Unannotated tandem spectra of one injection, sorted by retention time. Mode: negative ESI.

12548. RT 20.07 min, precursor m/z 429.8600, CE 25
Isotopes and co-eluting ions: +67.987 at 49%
92.0785   36 / 131.1560   29 / 136.9290   31 / 158.0153   30 / 225.8988   100 / 382.6919   43

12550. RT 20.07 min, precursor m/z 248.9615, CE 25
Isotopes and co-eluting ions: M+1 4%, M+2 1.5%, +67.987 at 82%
112.9849   100 / 180.9732   2

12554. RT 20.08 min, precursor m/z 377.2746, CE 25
76.9701   9 / 98.0824   8 / 100.0214   8 / 102.9559   10 / 104.9531   100 / 112.9847   27 / 157.0116   11 / 172.9405   10 / 179.9761   10 / 246.8782   10 / 371.9606   9

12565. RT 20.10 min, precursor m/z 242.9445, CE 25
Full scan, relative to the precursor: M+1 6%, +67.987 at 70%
92.9273   4 / 122.8936   7 / 146.9607   21 / 174.9559   100 / 214.0975   4

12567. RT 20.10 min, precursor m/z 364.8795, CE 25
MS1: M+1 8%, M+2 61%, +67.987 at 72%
92.9272   100 / 102.9561   66 / 112.9851   7 / 160.9149   15 / 170.9445   14 / 228.9025   30 / 297.1546   26

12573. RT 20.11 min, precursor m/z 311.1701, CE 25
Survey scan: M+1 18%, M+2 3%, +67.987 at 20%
88.0107   1 / 92.9272   4 / 117.1076   1 / 119.9463   1 / 146.9608   2 / 174.2116   1 / 174.9560   23 / 233.7749   1 / 242.2278   1 / 311.1699   100

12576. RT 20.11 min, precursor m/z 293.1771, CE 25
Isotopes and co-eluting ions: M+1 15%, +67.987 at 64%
89.0236   54 / 92.9271   12 / 96.9210   5 / 112.9860   7 / 156.8949   11 / 157.0114   53 / 208.0656   9 / 220.1478   19 / 221.1553   80 / 224.9915   6 / 236.1060   100 / 278.1218   6 / 293.1787   64

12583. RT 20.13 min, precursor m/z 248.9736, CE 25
112.9849   100 / 180.9730   2 / 248.9740   54

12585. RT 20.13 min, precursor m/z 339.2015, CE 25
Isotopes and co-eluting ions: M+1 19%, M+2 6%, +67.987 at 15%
92.9270   1 / 102.9558   2 / 112.9849   1 / 119.9462   3 / 129.9752   1 / 203.9363   2 / 215.0153   2 / 271.2279   1 / 304.1057   1 / 306.2670   1 / 339.2011   100

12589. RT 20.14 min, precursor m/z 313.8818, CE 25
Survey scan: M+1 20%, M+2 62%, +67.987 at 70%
92.9273   9 / 119.9464   100 / 151.0614   7 / 201.9927   6 / 214.9968   11 / 215.0163   9

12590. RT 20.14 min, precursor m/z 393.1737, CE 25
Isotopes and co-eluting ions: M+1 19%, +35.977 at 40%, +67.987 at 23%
102.9560   6 / 104.9530   15 / 119.9461   6 / 133.9018   7 / 154.1060   6 / 189.0078   13 / 215.1095   15 / 325.1861   100

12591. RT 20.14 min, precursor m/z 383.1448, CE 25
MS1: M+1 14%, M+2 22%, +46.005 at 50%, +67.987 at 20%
92.9273   14 / 94.9245   19 / 114.9910   10 / 119.9462   12 / 161.1327   7 / 325.1845   100

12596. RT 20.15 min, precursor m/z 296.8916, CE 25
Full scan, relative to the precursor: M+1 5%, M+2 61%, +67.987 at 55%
92.9272   100 / 102.9561   61 / 112.8471   3 / 112.9850   3 / 160.9153   6 / 170.9441   3 / 178.8941   3

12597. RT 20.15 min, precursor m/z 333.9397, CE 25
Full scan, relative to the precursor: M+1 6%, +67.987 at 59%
96.1101   2 / 112.9848   7 / 113.9888   4 / 118.0359   2 / 129.9753   100 / 221.2183   3 / 249.2479   2

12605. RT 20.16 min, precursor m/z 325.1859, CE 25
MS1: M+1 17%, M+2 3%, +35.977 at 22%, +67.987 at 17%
102.9560   1 / 104.9532   4 / 112.9850   1 / 116.9288   1 / 120.1303   1 / 121.9433   3 / 128.9088   1 / 129.9750   1 / 166.8457   1 / 189.0084   2 / 206.0186   1 / 265.1506   1 / 325.1856   100

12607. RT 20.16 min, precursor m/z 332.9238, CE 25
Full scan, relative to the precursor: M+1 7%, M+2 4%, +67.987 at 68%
112.9850   100 / 146.9664   5 / 146.9829   3 / 180.9730   6 / 216.0248   3 / 230.7345   3 / 230.7656   3 / 265.1488   25 / 319.2242   3

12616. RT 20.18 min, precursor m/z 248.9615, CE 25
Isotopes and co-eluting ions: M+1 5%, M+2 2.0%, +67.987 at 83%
112.9850   100 / 180.9732   2

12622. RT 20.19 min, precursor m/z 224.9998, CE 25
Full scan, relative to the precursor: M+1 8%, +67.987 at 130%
88.0184   6 / 89.0237   100 / 104.1100   7 / 112.9851   8 / 113.0603   10 / 122.8941   11 / 123.9020   21 / 131.0119   10 / 141.9123   48 / 143.1573   6 / 156.8948   8 / 157.0116   71 / 157.0871   9 / 163.8880   7 / 164.8955   18 / 167.0326   25 / 192.8914   14 / 215.0238   13

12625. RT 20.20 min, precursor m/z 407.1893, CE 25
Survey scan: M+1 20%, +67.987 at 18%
92.9274   19 / 102.9563   15 / 104.9533   8 / 105.0013   9 / 275.9694   10 / 291.0462   9 / 323.3791   10 / 339.2021   100 / 387.1974   9

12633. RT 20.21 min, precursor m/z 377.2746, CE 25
102.9560   10 / 104.9532   100 / 112.9848   27 / 172.9412   8 / 180.9736   8 / 240.9307   10

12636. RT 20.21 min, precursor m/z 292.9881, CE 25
89.0237   49 / 92.9273   7 / 96.9214   6 / 156.8955   10 / 157.0118   55 / 220.1471   21 / 221.1555   86 / 236.1063   100

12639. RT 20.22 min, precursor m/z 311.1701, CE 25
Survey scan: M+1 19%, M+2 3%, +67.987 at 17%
92.9272   3 / 102.9554   1 / 128.8602   1 / 134.9984   1 / 146.9605   1 / 158.9754   1 / 174.9559   23 / 216.1993   1 / 222.8508   1 / 278.9697   1 / 311.1697   100

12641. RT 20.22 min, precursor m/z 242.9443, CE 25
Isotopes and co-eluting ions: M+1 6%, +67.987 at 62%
92.9269   3 / 122.8935   8 / 146.9608   24 / 174.9560   100 / 214.0953   5

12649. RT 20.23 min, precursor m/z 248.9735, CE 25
112.9850   100 / 180.9736   2 / 248.9740   64

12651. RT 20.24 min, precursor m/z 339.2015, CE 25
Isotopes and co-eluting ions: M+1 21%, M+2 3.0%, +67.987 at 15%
102.9557   3 / 104.9533   1 / 112.9855   1 / 119.9462   3 / 125.9227   1 / 155.1800   1 / 203.9364   1 / 271.2271   1 / 339.2013   100

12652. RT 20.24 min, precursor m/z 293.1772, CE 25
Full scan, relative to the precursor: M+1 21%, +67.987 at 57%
89.0237   48 / 92.9272   12 / 119.9468   7 / 156.8946   7 / 157.0116   54 / 220.1476   17 / 221.1553   72 / 236.1063   100 / 248.9405   7 / 293.1791   61

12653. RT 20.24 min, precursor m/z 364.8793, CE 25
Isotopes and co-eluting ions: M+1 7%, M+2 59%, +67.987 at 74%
92.9272   100 / 102.9560   73 / 160.9154   9 / 170.9444   14 / 188.2084   8 / 216.8301   8 / 228.9034   21 / 297.1549   27

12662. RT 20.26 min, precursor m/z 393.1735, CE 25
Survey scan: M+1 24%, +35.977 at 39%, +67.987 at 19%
99.1245   7 / 102.9558   8 / 104.9532   19 / 119.9462   8 / 121.9438   9 / 164.9058   6 / 189.0086   10 / 301.9037   7 / 325.1862   100

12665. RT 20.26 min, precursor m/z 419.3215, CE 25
101.0665   49 / 146.9657   72 / 146.9831   69 / 232.8677   56 / 351.2539   100

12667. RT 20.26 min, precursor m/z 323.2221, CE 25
92.9270   8 / 94.9241   6 / 102.9561   100 / 104.9530   25 / 112.9850   24 / 119.9465   72 / 129.9751   22 / 170.9442   11 / 254.9224   8 / 255.2343   60 / 265.1489   39 / 323.2217   22

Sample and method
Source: Homo sapiens
MS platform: ABI Sciex 6600 TripleTOF
Preparation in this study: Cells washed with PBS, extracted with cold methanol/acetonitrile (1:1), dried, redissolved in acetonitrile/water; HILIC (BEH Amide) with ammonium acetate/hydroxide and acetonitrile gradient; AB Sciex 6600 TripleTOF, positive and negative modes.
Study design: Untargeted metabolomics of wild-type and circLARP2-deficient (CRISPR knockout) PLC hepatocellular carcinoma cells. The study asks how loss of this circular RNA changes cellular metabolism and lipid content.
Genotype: circLARP2 knockout
Material: Cultured cells
Strain: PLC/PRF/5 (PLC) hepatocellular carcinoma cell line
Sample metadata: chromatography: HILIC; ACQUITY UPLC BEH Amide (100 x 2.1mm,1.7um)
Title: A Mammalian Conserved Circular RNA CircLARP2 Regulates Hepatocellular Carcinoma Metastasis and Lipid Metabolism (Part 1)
